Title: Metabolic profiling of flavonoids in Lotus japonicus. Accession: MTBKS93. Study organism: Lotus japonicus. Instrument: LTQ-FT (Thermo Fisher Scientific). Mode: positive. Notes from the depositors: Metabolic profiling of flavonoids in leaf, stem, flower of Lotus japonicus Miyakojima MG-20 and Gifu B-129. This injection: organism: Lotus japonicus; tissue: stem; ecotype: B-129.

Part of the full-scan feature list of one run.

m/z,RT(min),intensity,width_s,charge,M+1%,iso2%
378.0348,20.27,4.7e4,8,-,-,-
249.2058,20.27,3.1e4,3,-,-,-
441.2076,20.27,2.8e4,9,-,-,-
266.2324,20.28,3.4e4,20,-,-,-
377.0421,20.29,4.5e4,3,-,-,-
249.2058,20.33,3.3e4,9,-,-,-
271.1866,20.37,9.3e4,3,-,-,-
380.0316,20.37,3.3e4,9,-,-,-
277.1392,20.41,5.9e4,8,-,-,-
378.0349,20.41,5.3e4,9,-,-,-
1126.6372,20.45,1.8e4,3,-,-,-
271.1877,20.46,1.6e4,8,-,-,-
378.0348,20.50,4.7e4,4,-,-,-
249.2059,20.50,3.8e4,13,-,-,-
561.8316,20.50,1.9e4,77,1,43,-
278.1419,20.53,4.3e4,4,-,-,-
355.0996,20.53,1.7e4,5,-,-,-
811.3933,20.56,4.3e4,3,-,-,-
250.2080,20.57,4.9e4,3,-,-,-
703.1841,20.58,1.6e4,7,-,-,-
687.2102,20.60,5.5e4,10,-,-,-
350.1443,20.60,5.3e4,7,-,-,-
282.0966,20.61,7.5e4,3,-,-,-
376.0378,20.61,4.9e4,5,-,-,-
266.2323,20.61,3.2e4,6,-,-,-
277.1392,20.63,4.6e4,11,1,13,-
688.2135,20.63,1.6e4,9,-,-,-
818.9823,20.64,2.1e4,11,-,-,-
378.0349,20.66,4.9e4,19,-,-,-
271.1877,20.66,1.6e4,7,-,-,-
355.1000,20.69,1.9e4,5,-,-,-
249.2058,20.71,3.2e4,5,-,-,-
450.1603,20.71,2.6e4,11,-,-,-
266.2324,20.74,3.3e4,8,-,-,-
277.1392,20.77,4.0e4,13,-,-,-
249.2058,20.77,3.0e4,4,-,-,-
287.1605,20.78,1.7e4,4,-,-,-
260.1126,20.78,3.7e4,13,-,-,-
266.2323,20.83,3.4e4,4,-,-,-
570.3332,20.87,2.3e4,5,-,-,-
550.8479,20.91,1.7e4,14,-,-,-
570.3254,20.92,1.9e4,14,-,-,-
266.2324,20.93,3.2e4,6,-,-,-
380.0319,20.93,1.8e4,16,-,-,-
249.2058,20.99,3.3e4,12,-,-,-
378.0348,21.00,4.8e4,10,-,-,-
1140.6111,21.01,4.9e4,6,-,-,-
277.1392,21.02,4.1e4,9,-,-,-
1141.6566,21.02,3.8e4,154,-,-,-
266.2324,21.04,3.3e4,7,-,-,-
249.2058,21.07,3.3e4,8,1,21,-
810.3953,21.08,7.0e4,4,-,-,-
298.0702,21.08,2.1e4,2,-,-,-
379.0382,21.09,3.2e4,3,-,-,-
1125.6281,21.12,7.4e4,2,-,-,-
378.0347,21.13,4.9e4,4,-,-,-
417.1501,21.13,1.7e4,8,-,-,-
282.0922,21.15,6.2e4,3,-,-,-
287.1636,21.15,2.8e4,4,-,-,-
277.1392,21.16,3.1e4,4,-,-,-
378.0351,21.17,7.1e4,4,-,-,-
1101.6544,21.18,1.7e4,8,-,-,-
298.0664,21.19,2.1e4,2,-,-,-
277.1392,21.22,3.6e4,5,-,-,-
266.2324,21.22,3.6e4,7,-,-,-
271.1877,21.24,1.7e4,3,-,-,-
444.1470,21.26,2.5e4,10,-,-,-
1140.6096,21.28,4.0e4,4,-,-,-
376.0378,21.29,5.8e4,8,-,-,-
378.0348,21.29,5.5e4,6,-,-,-
353.0840,21.29,2.1e4,10,-,-,-
260.1126,21.30,3.4e4,9,-,-,-
348.1286,21.30,3.4e4,8,-,-,-
277.1392,21.30,3.3e4,8,-,-,-
249.2059,21.36,3.3e4,15,-,-,-
439.1920,21.36,3.1e4,11,-,-,-
561.8317,21.36,2.1e4,32,-,-,-
570.3320,21.40,2.3e4,4,-,-,-
611.2864,21.42,2.1e4,3,-,-,-
266.2324,21.43,3.5e4,15,-,-,-
282.0934,21.44,4.0e4,3,-,-,-
480.1709,21.44,8.9e4,9,1,19,-
485.1262,21.44,3.1e4,10,-,-,-
277.1391,21.46,2.8e4,5,-,-,-
249.2058,21.46,2.8e4,4,1,20,-
377.0416,21.47,3.9e4,3,-,-,-
378.0349,21.49,4.8e4,6,-,-,-
249.2059,21.54,3.2e4,12,-,-,-
277.1392,21.55,2.7e4,6,-,-,-
282.0964,21.59,6.3e4,3,-,-,-
380.0320,21.60,2.0e4,19,-,-,-
266.2324,21.61,3.5e4,11,-,-,-
1125.6387,21.66,1.0e5,3,-,-,-
360.1516,21.66,2.0e4,4,-,-,-
570.3258,21.67,1.6e4,40,2,52,-
260.1126,21.71,2.7e4,4,-,-,-
282.0955,21.72,4.5e4,5,-,-,-
277.1391,21.72,2.7e4,14,-,-,-
271.1877,21.72,2.1e4,5,-,-,-
249.2058,21.74,3.7e4,4,-,-,-
278.1407,21.75,3.4e4,4,-,-,-
550.8481,21.76,1.6e4,25,1,43,-
569.8264,21.79,1.6e4,121,-,-,-
378.0349,21.80,5.0e4,28,-,-,-
816.9842,21.80,3.3e4,19,-,-,-
266.2324,21.82,3.5e4,8,-,-,-
376.0379,21.87,4.9e4,49,-,-,-
277.1391,21.87,3.1e4,3,-,-,-
818.9815,21.87,2.0e4,18,-,-,-
1119.7245,21.88,1.1e5,50,-,-,-
266.2322,21.88,3.0e4,3,-,-,-
249.2059,21.90,3.2e4,9,-,-,-
540.9477,21.91,1.7e4,3,-,-,-
814.9871,21.93,3.3e4,31,-,-,-
1101.6544,21.93,1.9e4,13,-,-,-
550.8479,21.93,1.8e4,36,-,-,-
249.2058,21.96,3.1e4,4,-,-,-
277.1392,21.97,2.8e4,7,-,-,-
207.1616,21.98,1.0e5,3,-,-,-
249.2057,22.01,3.1e4,3,-,-,-
380.0319,22.01,1.8e4,36,-,-,-
379.0379,22.02,3.5e4,3,-,-,-
378.0348,22.04,4.9e4,8,-,-,-
1139.5734,22.05,9.5e4,4,-,-,-
570.3109,22.05,2.9e4,3,-,-,-
266.2323,22.05,2.8e4,7,-,-,-
260.1125,22.05,2.6e4,3,-,-,-
377.0401,22.09,5.0e4,3,-,-,-
249.2058,22.10,3.1e4,8,1,15,-
277.1392,22.12,2.4e4,7,-,-,-
1142.6567,22.14,1.8e4,55,-,-,-
749.1918,22.15,1.9e4,15,-,-,-
626.1652,22.16,1.7e4,7,-,-,-
277.1391,22.16,1.8e4,4,-,-,-
328.2479,22.16,1.8e4,7,-,-,-
371.2983,22.16,1.7e4,6,-,-,-
328.2478,22.21,2.1e4,3,-,-,-
611.3934,22.23,1.7e4,16,2,82,-
370.2950,22.24,8.9e4,19,1,26,-
376.0378,22.24,4.2e4,4,-,-,-
249.2058,22.26,3.0e4,8,-,-,-
266.2324,22.27,2.1e4,4,-,-,-
376.0379,22.32,4.4e4,6,-,-,-
500.1761,22.32,2.7e4,11,-,-,-
266.2324,22.32,2.1e4,3,-,-,-
328.2480,22.32,2.1e4,7,-,-,-
260.1122,22.33,1.1e5,4,-,-,-
1141.6111,22.34,1.8e4,3,-,-,-
377.0440,22.36,3.4e4,3,-,-,-
810.3974,22.38,5.3e4,4,-,-,-
570.3335,22.38,2.2e4,2,-,-,-
249.2058,22.38,3.3e4,4,-,-,-
611.3809,22.39,2.4e4,4,-,-,-
378.0349,22.40,4.5e4,7,-,-,-
249.2058,22.43,2.8e4,6,-,-,-
266.2323,22.43,2.7e4,7,-,-,-
810.3939,22.44,6.5e4,4,-,-,-
260.1127,22.45,2.4e4,10,-,-,-
277.1390,22.45,2.0e4,7,-,-,-
378.0349,22.49,4.9e4,7,-,-,-
377.0396,22.50,3.7e4,3,-,-,-
540.6081,22.53,2.6e4,3,-,-,-
570.3249,22.53,2.4e4,7,-,-,-
609.2688,22.55,1.1e5,3,-,-,-
266.2324,22.55,3.2e4,9,-,-,-
260.1127,22.55,2.2e4,7,-,-,-
249.2058,22.57,3.3e4,6,-,-,-
300.0838,22.60,1.6e4,4,-,-,-
378.0349,22.62,4.5e4,5,1,20,-
1101.6545,22.62,1.8e4,7,-,-,-
260.1126,22.65,2.6e4,6,-,-,-
1118.6786,22.66,1.9e4,7,-,-,-
607.2019,22.66,3.1e4,14,1,24,-
562.3414,22.68,3.8e4,161,-,-,-
280.1580,22.68,3.5e4,5,-,-,-
573.2499,22.68,2.4e4,10,-,-,-
277.1392,22.68,2.0e4,12,-,-,-
811.9190,22.68,1.8e4,28,-,-,-
325.1370,22.69,2.0e4,4,-,-,-
419.6485,22.71,2.9e4,19,-,-,-
266.2324,22.71,2.4e4,13,-,-,-
665.7977,22.71,1.6e4,15,-,-,-
535.2293,22.72,9.1e4,3,-,-,-
555.7061,22.72,2.2e4,5,-,-,-
674.2881,22.72,2.1e4,15,-,-,-
260.1126,22.74,2.6e4,6,-,-,-
550.1991,22.74,2.2e4,5,-,-,-
555.2014,22.75,6.8e4,3,1,44,-
554.2063,22.76,7.0e4,16,-,-,-
664.7950,22.76,6.2e4,13,2,69,-
411.6624,22.76,5.3e4,10,-,-,-
376.0378,22.76,5.2e4,8,-,-,-
249.2059,22.76,3.0e4,6,-,-,-
673.7869,22.77,7.2e4,13,-,-,-
561.2053,22.77,5.7e4,10,1,26,-
424.1811,22.77,3.4e4,12,-,-,-
576.1611,22.77,3.2e4,17,-,-,-
261.6249,22.77,3.2e4,8,-,-,-
271.1116,22.77,2.7e4,10,-,-,-
803.3436,22.77,2.6e4,13,2,92,-
272.6162,22.77,2.6e4,9,-,-,-
380.0319,22.78,3.5e4,4,-,-,-
550.7109,22.79,8.1e4,15,-,-,-
534.7358,22.79,7.5e4,14,2,32,-
285.1136,22.79,3.8e4,9,-,-,-
551.7076,22.79,1.9e4,14,-,-,-
543.7276,22.79,1.9e4,5,-,-,-
567.2136,22.79,1.7e4,12,-,-,-
411.6625,22.80,5.9e4,9,-,-,-
609.2685,22.80,2.3e4,7,-,-,-
277.1394,22.80,1.9e4,7,-,-,-
543.2264,22.82,5.5e4,15,-,-,-
680.7697,22.82,3.0e4,8,-,-,-
541.2794,22.82,2.7e4,12,-,-,-
423.6457,22.82,1.8e4,12,-,-,-
412.1640,22.83,2.7e4,8,-,-,-
808.3278,22.83,2.0e4,15,-,-,-
304.6406,22.83,1.6e4,21,2,47,-
336.3910,22.83,1.6e4,10,-,-,-
378.1390,22.85,6.6e4,4,-,-,-
325.1368,22.85,2.9e4,10,-,-,-
611.2858,22.86,2.0e4,6,-,-,-
277.1392,22.86,2.1e4,4,-,-,-
591.7154,22.88,5.0e4,9,2,65,-
376.0379,22.89,5.0e4,10,-,-,-
399.0685,22.89,4.8e4,7,-,-,-
639.2606,22.89,2.8e4,7,-,-,-
561.8317,22.89,2.5e4,59,2,84,-
583.7265,22.89,2.0e4,6,-,-,-
383.0947,22.91,9.1e4,10,1,17,-
644.2158,22.91,6.2e4,9,1,28,-
249.2059,22.91,2.9e4,6,-,-,-
759.1739,22.91,2.5e4,7,-,-,-
262.1289,22.92,4.2e4,3,-,-,-
1126.6865,22.92,4.0e4,50,-,-,-
554.7116,22.93,5.7e4,2,-,-,-
461.1515,22.93,5.6e4,2,-,-,-
464.1763,22.94,1.7e4,6,-,-,-
738.2445,22.94,1.6e4,6,-,-,-
441.2077,22.97,5.0e4,10,-,-,-
266.2320,22.97,2.2e4,3,-,-,-
806.2681,22.97,1.8e4,8,-,-,-
610.2698,22.98,6.4e4,3,-,-,-
378.0349,22.99,5.0e4,10,1,19,-
1101.6548,22.99,1.6e4,5,-,-,-
271.1868,23.01,7.5e4,3,-,-,-
610.2678,23.03,8.5e4,3,-,-,-
611.2884,23.04,2.3e4,6,-,-,-
570.8321,23.06,1.9e4,2,-,-,-
266.2324,23.06,3.6e4,7,-,-,-
249.2058,23.06,3.2e4,5,-,-,-
378.0347,23.08,4.7e4,4,-,-,-
1120.7276,23.10,4.3e4,107,-,-,-
379.0388,23.12,2.3e4,3,-,-,-
475.1762,23.13,3.0e4,9,-,-,-
249.2059,23.14,3.0e4,9,-,-,-
280.1589,23.15,3.6e4,3,-,-,-
277.1392,23.16,2.6e4,14,-,-,-
475.1673,23.17,7.2e4,3,-,-,-
789.2081,23.22,1.7e4,7,-,-,-
550.8473,23.24,1.6e4,7,-,-,-
250.2094,23.25,3.2e4,3,-,-,-
266.2324,23.28,3.5e4,8,-,-,-
431.2249,23.28,1.6e4,7,-,-,-
260.1127,23.30,2.1e4,13,-,-,-
277.1378,23.36,1.0e5,3,-,-,-
266.2323,23.36,3.3e4,6,-,-,-
279.1549,23.36,3.2e4,18,-,-,-
277.1392,23.42,2.3e4,12,-,-,-
1125.6579,23.43,8.8e4,4,-,-,-
249.2058,23.46,3.6e4,6,-,-,-
376.0378,23.47,5.4e4,17,-,-,-
818.9809,23.48,1.8e4,39,-,-,-
562.8343,23.48,1.6e4,2,-,-,-
411.1971,23.49,4.0e4,9,1,15,-
416.1524,23.49,2.1e4,8,-,-,-
279.1497,23.51,7.6e4,5,-,-,-
378.0348,23.53,4.9e4,12,-,-,-
596.2546,23.55,2.4e4,8,-,-,-
1125.6067,23.57,8.7e4,4,-,-,-
376.0379,23.58,5.5e4,18,-,-,-
266.2324,23.58,3.4e4,9,-,-,-
277.1392,23.58,1.7e4,6,-,-,-
409.2431,23.60,1.8e4,9,-,-,-
550.8469,23.61,1.7e4,5,-,-,-
271.1877,23.63,1.7e4,5,-,-,-
282.0966,23.64,3.1e4,6,-,-,-
260.1127,23.64,1.7e4,12,-,-,-
266.2324,23.66,3.6e4,6,-,-,-
249.2057,23.74,3.2e4,3,-,-,-
610.2676,23.75,6.4e4,5,-,-,-
332.1358,23.75,2.5e4,2,-,-,-
266.2323,23.75,3.5e4,4,-,-,-
1101.6546,23.75,1.8e4,11,-,-,-
810.3887,23.76,5.1e4,3,-,-,-
378.0349,23.77,4.9e4,19,-,-,-
249.2057,23.78,3.3e4,3,-,-,-
1140.6037,23.79,6.2e4,4,-,-,-
271.1877,23.80,1.7e4,5,-,-,-
249.2058,23.83,3.5e4,6,-,-,-
379.8823,23.86,5.9e4,3,-,-,-
441.2078,23.88,1.7e4,10,-,-,-
277.1392,23.88,1.7e4,5,-,-,-
376.0378,23.93,4.8e4,8,-,-,-
378.0349,23.97,4.8e4,7,-,-,-
249.2058,23.97,3.4e4,6,-,-,-
1141.6064,24.00,2.0e4,7,-,-,-
791.0168,24.02,2.3e4,8,-,-,-
1186.0196,24.02,1.8e4,8,-,-,-
562.8436,24.03,2.2e4,22,-,-,-
249.2058,24.03,3.5e4,4,-,-,-
773.2129,24.03,1.8e4,8,-,-,-
300.2014,24.04,4.0e4,4,-,-,-
790.6820,24.05,2.9e4,6,-,-,-
380.0315,24.06,5.7e4,3,-,-,-
250.2092,24.06,4.4e4,3,-,-,-
376.0378,24.11,5.4e4,16,-,-,-
266.2323,24.14,3.3e4,7,-,-,-
249.2058,24.21,3.6e4,12,-,-,-
550.8482,24.21,1.7e4,14,1,47,-
816.9843,24.27,2.9e4,103,-,-,-
378.0349,24.29,5.0e4,26,-,-,-
1141.6102,24.30,3.6e4,4,-,-,-
249.2058,24.30,3.2e4,4,-,-,-
379.8836,24.33,4.9e4,4,-,-,-
266.2323,24.33,3.4e4,4,-,-,-
277.1413,24.34,8.7e4,3,-,-,-
271.1879,24.36,1.9e4,4,-,-,-
550.8481,24.36,1.7e4,32,-,-,-
773.2129,24.38,7.9e4,8,1,36,-
380.0306,24.39,6.0e4,4,-,-,-
795.1947,24.40,2.2e4,7,1,37,-
249.2058,24.43,3.8e4,8,-,-,-
271.1877,24.43,1.8e4,9,-,-,-
505.1888,24.44,1.8e4,10,-,-,-
376.0379,24.46,6.0e4,16,-,-,-
378.0348,24.46,4.9e4,3,-,-,-
814.9870,24.46,2.8e4,103,-,-,-
810.3950,24.47,5.8e4,3,-,-,-
413.1432,24.47,2.2e4,3,-,-,-
483.2070,24.47,5.1e4,9,-,-,-
266.2324,24.47,3.5e4,9,-,-,-
378.0347,24.52,5.2e4,4,-,-,-
1101.6545,24.52,1.8e4,13,-,-,-
1125.6425,24.53,9.3e4,3,-,-,-
207.1590,24.53,7.4e4,4,-,-,-
379.0385,24.53,3.0e4,3,-,-,-
249.2058,24.55,3.5e4,7,-,-,-
561.8316,24.55,2.0e4,98,-,-,-
279.1536,24.58,3.3e4,2,-,-,-
380.0320,24.60,1.9e4,31,-,-,-
266.2323,24.61,3.1e4,3,1,22,-
810.3912,24.62,4.7e4,2,-,-,-
271.1878,24.63,1.8e4,16,-,-,-
569.8263,24.69,2.1e4,113,2,56,-
465.1024,24.69,1.7e4,19,-,-,-
610.2629,24.70,8.6e4,4,-,-,-
637.2229,24.72,1.8e4,7,1,63,-
1101.6537,24.72,1.6e4,4,-,-,-
453.2957,24.74,4.8e4,12,1,33,-
246.1234,24.74,2.1e4,5,-,-,-
547.2131,24.74,1.7e4,18,-,-,-
1142.6579,24.75,2.3e4,33,-,-,-
1305.7840,24.75,8.1e4,12,1,71,34
376.0379,24.75,6.0e4,22,-,-,-
632.2503,24.75,1.8e4,6,-,-,-
204.5934,24.75,1.7e4,6,-,-,-
810.3963,24.76,9.3e4,5,-,-,-
311.6037,24.77,2.8e4,7,-,-,-
266.2323,24.77,2.5e4,6,-,-,-
457.0744,24.78,4.9e4,9,-,-,-
877.2870,24.78,1.6e4,6,-,-,-
1140.6014,24.79,6.6e4,5,-,-,-
377.0392,24.79,2.9e4,3,-,-,-
766.2660,24.80,5.7e4,8,1,44,-
464.2026,24.80,2.5e4,15,-,-,-
661.1548,24.80,2.0e4,5,-,-,-
311.6044,24.82,3.1e4,6,2,31,-
1118.6736,24.83,2.5e4,3,-,-,-
441.1001,24.83,3.6e4,13,-,-,-
1141.6568,24.86,5.6e4,129,-,-,-
625.2141,24.86,2.8e4,9,-,-,-
249.2058,24.86,3.1e4,7,-,-,-
593.1974,24.88,7.8e4,10,1,29,-
825.2917,24.88,2.4e4,7,1,53,-
436.1448,24.88,2.4e4,10,-,-,-
376.0379,24.89,5.5e4,23,-,-,-
266.2323,24.89,3.0e4,6,-,-,-
448.1939,24.90,1.0e5,3,-,-,-
377.0408,24.90,3.5e4,3,-,-,-
651.2393,24.91,9.7e4,10,1,38,-
409.1783,24.92,3.3e4,4,-,-,-
1101.6547,24.92,1.7e4,7,-,-,-
561.8310,24.94,1.7e4,10,-,-,-
406.1342,24.96,2.4e4,7,-,-,-
464.1759,24.96,2.1e4,9,-,-,-
266.2323,24.97,3.1e4,5,-,-,-
305.5803,25.00,1.7e4,8,2,33,-
380.0316,25.00,1.7e4,7,-,-,-
378.0349,25.05,5.2e4,21,-,-,-
